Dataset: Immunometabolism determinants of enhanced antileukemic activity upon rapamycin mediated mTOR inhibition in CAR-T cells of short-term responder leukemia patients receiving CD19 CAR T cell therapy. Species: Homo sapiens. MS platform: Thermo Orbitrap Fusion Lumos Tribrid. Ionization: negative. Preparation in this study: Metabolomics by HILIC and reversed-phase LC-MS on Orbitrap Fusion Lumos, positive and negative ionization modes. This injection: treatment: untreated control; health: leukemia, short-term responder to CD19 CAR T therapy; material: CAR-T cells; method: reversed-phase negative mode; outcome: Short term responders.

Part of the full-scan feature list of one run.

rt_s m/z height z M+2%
3 698.655 5.0e5 - -
3 772.580 4.9e5 1 23
3 627.724 4.4e5 - -
3 699.653 4.2e5 - -
3 362.875 2.5e5 - -
3 667.653 2.4e5 1 63
3 770.584 2.0e5 1 -
3 848.580 1.9e5 1 44
3 203.937 1.8e5 - -
3 218.868 1.6e5 - -
3 626.648 1.5e5 - -
3 396.789 1.5e5 - -
3 319.878 1.5e5 - -
3 847.582 1.3e5 - -
3 639.658 1.2e5 1 56
3 844.584 1.2e5 - -
3 419.802 1.2e5 - -
3 316.870 1.2e5 - -
3 412.785 1.1e5 - -
3 832.547 1.0e5 - -
3 312.860 9.2e4 - -
3 539.733 9.1e4 - -
3 521.721 8.4e4 - -
3 741.582 8.0e4 - -
3 364.799 7.4e4 - -
3 250.859 7.4e4 - -
3 634.716 7.3e4 - -
4 558.716 5.2e5 1 24
4 145.942 4.8e5 - -
4 292.869 4.4e5 - -
4 586.691 4.4e5 1 35
4 768.637 3.6e5 1 34
4 188.913 3.6e5 - -
4 671.649 3.2e5 - -
4 187.942 3.2e5 - -
4 280.869 3.1e5 - -
4 103.920 3.0e5 - -
4 147.939 2.9e5 - -
4 670.658 2.7e5 - -
4 918.510 2.5e5 1 40
